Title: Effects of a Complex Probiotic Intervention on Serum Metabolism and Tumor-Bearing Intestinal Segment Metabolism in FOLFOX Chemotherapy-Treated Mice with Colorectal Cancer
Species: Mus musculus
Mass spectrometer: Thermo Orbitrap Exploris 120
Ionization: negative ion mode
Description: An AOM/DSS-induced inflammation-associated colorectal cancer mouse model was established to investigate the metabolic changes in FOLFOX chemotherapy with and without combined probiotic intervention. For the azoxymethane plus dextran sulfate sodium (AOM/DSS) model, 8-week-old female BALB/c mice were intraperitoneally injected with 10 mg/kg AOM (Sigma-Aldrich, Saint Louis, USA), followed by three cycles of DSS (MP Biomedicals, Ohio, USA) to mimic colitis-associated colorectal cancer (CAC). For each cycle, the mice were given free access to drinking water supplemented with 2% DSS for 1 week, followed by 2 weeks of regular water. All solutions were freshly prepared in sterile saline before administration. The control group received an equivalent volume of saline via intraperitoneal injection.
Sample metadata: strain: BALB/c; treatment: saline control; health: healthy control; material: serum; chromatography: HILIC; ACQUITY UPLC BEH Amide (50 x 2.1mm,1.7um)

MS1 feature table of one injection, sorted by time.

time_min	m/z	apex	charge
0.69	465.302	3.6e5	-
0.69	511.303	3.5e5	-
0.69	535.302	2.3e5	-
0.70	187.133	1.0e6	-
0.70	247.132	8.2e5	-
0.70	290.061	7.5e5	-
0.70	568.311	5.8e5	-
0.70	425.180	5.8e5	-
0.70	339.198	2.2e5	-
0.70	415.177	2.2e5	-
0.71	255.159	1.8e6	1
0.71	778.532	4.5e5	-
0.71	367.284	4.4e5	-
0.71	399.252	4.2e5	-
0.71	473.267	3.6e5	-
0.71	250.967	3.5e5	-
0.71	450.232	2.9e5	-
0.71	860.603	2.4e5	-
0.71	765.458	2.4e5	-
0.71	91.040	2.3e5	-
0.71	453.174	2.0e5	-
0.71	533.285	1.8e5	-
0.73	751.439	7.0e5	-
0.73	172.957	7.0e5	-
0.73	191.072	5.9e5	-
0.73	369.226	5.4e5	-
0.73	313.091	5.1e5	-
0.73	151.060	4.6e5	-
0.73	267.070	3.8e5	-
0.73	277.073	3.7e5	-
0.73	232.923	3.3e5	-
0.73	753.454	3.0e5	-
0.73	309.117	2.3e5	-
0.73	843.548	2.2e5	-
0.73	223.027	1.5e5	-
0.74	140.009	8.8e5	-
0.74	180.033	8.6e5	-
0.74	321.136	3.8e5	-
0.74	902.543	2.8e5	-
0.74	135.044	2.4e5	-
